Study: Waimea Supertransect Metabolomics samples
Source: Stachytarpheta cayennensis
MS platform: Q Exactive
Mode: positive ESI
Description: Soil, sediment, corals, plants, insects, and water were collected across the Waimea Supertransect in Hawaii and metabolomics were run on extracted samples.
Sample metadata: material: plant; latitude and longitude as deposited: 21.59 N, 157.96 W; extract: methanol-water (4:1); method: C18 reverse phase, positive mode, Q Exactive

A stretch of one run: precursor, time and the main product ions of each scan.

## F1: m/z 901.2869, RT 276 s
m/z (Th) = 229.0468 437.1199 469.1464 455.1312 245.0781 451.1368 405.0940 197.0208 373.0678 231.0624 198.0285 217.0827 199.0356 419.1059 377.0989 213.0522 423.1013
Rel. Int. = 100 80 58 54 35 31 28 20 18 17 13 11 11 9 7 6 4

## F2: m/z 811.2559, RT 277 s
m/z (Th) = 191.0699 229.0471 437.1204 189.0544 379.1150 455.1332 159.0440 405.0931 397.1303 197.0209 231.0630 198.0286 373.0680 423.1029 190.0619 177.0553 207.0649 365.0996
Rel. Int. = 100 84 66 63 60 45 37 21 12 11 11 11 10 10 10 8 8 8

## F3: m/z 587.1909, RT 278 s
m/z (Th) = 189.0545 191.0701 207.0652 347.0909 321.1107 317.0805 319.0958 159.0439 349.1076 379.1158 261.0902 289.0855 147.0438 140.0678 175.0390 348.0993 231.0628 316.0733
Rel. Int. = 100 46 34 33 30 26 22 20 17 15 14 13 12 10 8 8 7 7

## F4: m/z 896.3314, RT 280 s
m/z (Th) = 397.1278 191.0701 415.1382 365.1016 189.0545 429.1538 221.0804 190.0620 159.0440 379.1165 207.0652
Rel. Int. = 100 64 58 22 20 20 15 13 12 4 4

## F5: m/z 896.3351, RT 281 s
m/z (Th) = 397.1279 415.1384 191.0701 189.0544 365.1019 429.1543 221.0808 190.0624 159.0441
Rel. Int. = 100 64 63 22 21 19 14 14 10

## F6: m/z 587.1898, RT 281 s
m/z (Th) = 189.0545 191.0702 347.0905 317.0801 207.0650 321.1118 319.0963 159.0441 289.0850 261.0900 379.1177 349.1071 140.0681 333.0736 293.1165 316.0724 147.0441 175.0399
Rel. Int. = 100 38 32 28 23 22 16 14 12 12 11 10 10 7 7 7 7 6

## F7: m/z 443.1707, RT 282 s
m/z (Th) = 443.1675 235.0939 231.0627 191.0700 159.0436 352.0943 383.1113 411.1052 351.0863 189.0549 199.0369 205.0493 366.1083 295.0963 323.0921 177.0544 379.1201 319.0957
Rel. Int. = 100 61 20 17 10 9 5 5 5 5 4 4 3 3 3 3 3 3

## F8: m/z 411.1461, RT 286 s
m/z (Th) = 189.0544 347.0909 379.1177 319.0954 191.0701 159.0440 263.0706 291.1015 295.0970 351.1228 307.0965 351.0854 203.0696 277.0860 287.0700
Rel. Int. = 100 39 38 19 17 13 10 8 7 7 6 6 6 5 5

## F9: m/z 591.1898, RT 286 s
m/z (Th) = 191.0701 189.0545 159.0441 149.0598 205.0502 177.0549 207.0655 334.0837 365.1032 192.0772 190.0625 277.0845 367.1185 366.1077 279.1031 265.0840 206.0585 161.0591
Rel. Int. = 100 41 37 14 13 12 12 10 10 10 9 8 7 6 6 5 5 5

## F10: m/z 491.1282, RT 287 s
m/z (Th) = 253.0444 221.0183 363.1197 391.1149 325.0444 459.1023 303.0621 275.0685 413.0954 427.0744 335.0933 335.1255 357.0696 383.0883 359.0907 90.9772 229.0476
Rel. Int. = 100 48 22 20 12 9 8 7 7 6 6 5 5 5 5 4 4

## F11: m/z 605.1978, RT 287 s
m/z (Th) = 191.0701 189.0545 159.0440 365.0999 397.1287 177.0542 131.0491 149.0602
Rel. Int. = 100 54 35 9 8 8 5 5

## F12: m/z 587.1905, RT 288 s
m/z (Th) = 189.0545 347.0910 317.0802 319.0956 191.0702 207.0650 321.1116 140.0682 289.0857 261.0904 349.1067 379.1164 293.1166 159.0440 147.0439 316.0723 161.0597 288.0778
Rel. Int. = 100 28 26 18 18 17 16 13 13 11 11 8 8 7 7 6 6 5

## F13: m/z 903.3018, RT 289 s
m/z (Th) = 229.0469 231.0626 437.1201 469.1464 249.0729 199.0364 451.1356 197.0208 405.0939 373.0673 198.0286 213.0517 391.1146 203.0678 419.1090 377.0992
Rel. Int. = 100 79 61 43 32 30 24 22 18 12 10 6 6 5 5 5

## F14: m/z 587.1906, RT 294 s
m/z (Th) = 191.0701 189.0544 159.0439 379.1154 347.0908 161.0594 319.0958 231.0621 221.0800 207.0648 317.0803 321.1118 131.0489 203.0333 289.0859 140.0680 261.0901 587.1906
Rel. Int. = 100 78 66 24 21 18 15 14 13 13 12 11 10 8 8 7 7 6

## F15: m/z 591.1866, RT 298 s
m/z (Th) = 191.0701 159.0437 189.0545 207.0647 367.1184 365.1018 339.1232 177.0544 293.0805 175.0392 383.1126 206.0576 591.1823 131.0492 149.0598 291.0640 205.0492 263.0698
Rel. Int. = 100 36 22 20 19 13 13 10 10 9 9 9 8 8 6 5 5 5

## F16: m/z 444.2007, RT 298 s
m/z (Th) = 349.1065 203.0700 191.0700 321.1116 381.1329 293.1168 163.0751 289.0850 189.0544 335.0902 217.0495 261.0902 223.0958 273.0902 131.0492 177.0540 317.0810 367.1186
Rel. Int. = 100 66 36 25 20 16 16 9 8 8 8 7 6 5 5 5 5 4

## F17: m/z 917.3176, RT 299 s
m/z (Th) = 229.0467 437.1200 469.1481 451.1355 231.0629 197.0206 405.0934 471.1602 199.0373 230.0510 373.0664 245.0790 198.0276 189.0544 263.0887 419.1066 452.1374 213.0521
Rel. Int. = 100 67 39 29 27 23 20 15 13 11 10 9 8 8 7 7 7 6

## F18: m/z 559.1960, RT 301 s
m/z (Th) = 293.1166 207.0650 189.0545 319.0956 265.1219 325.1435 379.1144 351.1219 261.0905 353.1384 147.0441 191.0700 233.0954 193.0495 175.0388 305.0800 323.1265 321.1115
Rel. Int. = 100 54 39 38 31 27 23 20 20 20 18 17 14 12 12 11 11 10

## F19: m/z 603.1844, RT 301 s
m/z (Th) = 191.0701 189.0546 192.0779 159.0443 205.0495 173.0229 177.0549 603.1850 191.0335 131.0492 395.1100 363.0819 190.0618 275.0713 291.1028 347.0908 145.0283 345.7977
Rel. Int. = 100 46 33 32 26 21 14 9 8 7 6 6 6 6 6 5 5 4

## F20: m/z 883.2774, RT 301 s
m/z (Th) = 229.0470 469.1459 437.1199 451.1343 197.0212 245.0787 231.0632 405.0935 198.0288 199.0361 419.1085 373.0676 423.1413 391.1171 421.1278 485.1775 814.5355 603.1623
Rel. Int. = 100 55 50 35 26 25 22 19 17 11 10 10 8 8 7 6 6 6

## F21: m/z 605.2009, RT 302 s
m/z (Th) = 191.0700 189.0546 159.0438 397.1294 177.0549 365.1003 175.0386 149.0598
Rel. Int. = 100 43 32 12 9 9 5 4

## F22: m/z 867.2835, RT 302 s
m/z (Th) = 229.0469 437.1201 469.1464 451.1363 421.1249 197.0205 405.0941 231.0628 245.0788 199.0370 198.0281 373.0669 419.1082 191.0701 391.1165 403.1154
Rel. Int. = 100 63 34 27 21 20 17 14 12 11 10 9 6 5 5 5

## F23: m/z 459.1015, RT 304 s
m/z (Th) = 253.0443 221.0180 363.1206 325.0452 303.0617 90.9771 391.1156 147.0028 275.0681 317.0798 427.0763 418.0970 251.0288 199.0369 189.0551 381.0712 335.0891 297.0767
Rel. Int. = 100 68 25 20 20 14 13 10 9 9 8 8 8 7 7 7 7 6

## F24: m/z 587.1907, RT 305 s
m/z (Th) = 189.0544 191.0700 207.0651 347.0909 379.1150 319.0951 159.0440 317.0812 140.0682 203.0696 321.1114 349.1067 231.0614 261.0906 289.0855
Rel. Int. = 100 22 12 11 11 10 10 10 8 8 8 6 6 5 5

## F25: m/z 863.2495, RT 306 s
m/z (Th) = 229.0469 437.1200 469.1461 451.1346 405.0943 417.0973 231.0627 197.0208 373.0682 198.0289 245.0778 199.0364 377.0992 419.1097 423.1389
Rel. Int. = 100 61 38 22 16 15 15 12 12 11 8 8 6 5 5

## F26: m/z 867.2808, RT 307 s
m/z (Th) = 229.0469 437.1202 469.1462 451.1356 197.0208 231.0624 405.0946 245.0778 198.0284 199.0365 373.0679 389.0991 391.1150 377.0992 419.1078
Rel. Int. = 100 55 38 26 20 16 16 14 11 9 9 7 6 5 4

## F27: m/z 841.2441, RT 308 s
m/z (Th) = 411.0809 367.0913 443.1054 383.0853 191.0700 189.0546 159.0438 339.0980 399.1184
Rel. Int. = 100 30 17 10 7 7 6 6 5

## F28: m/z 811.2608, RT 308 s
m/z (Th) = 191.0700 159.0440 189.0540 415.1410 397.1283 131.0495 190.0617
Rel. Int. = 100 38 22 10 7 5 4

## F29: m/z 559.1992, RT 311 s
m/z (Th) = 293.1167 207.0650 319.0959 265.1219 189.0545 325.1432 351.1219 147.0438 261.0911 353.1384 175.0386 233.0960 321.1114 305.0812 193.0497 320.1032 292.1084 119.0492
Rel. Int. = 100 54 36 31 27 25 18 16 14 14 10 9 9 9 9 8 7 7

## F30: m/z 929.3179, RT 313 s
m/z (Th) = 229.0468 437.1200 469.1461 451.1356 405.0926 197.0212 245.0774 231.0629 483.1610 373.0674 391.1139 199.0357 198.0278 217.0834 419.1090 191.0711 213.0529 423.1428
Rel. Int. = 100 68 55 40 24 20 18 16 16 12 10 10 9 9 8 7 7 5
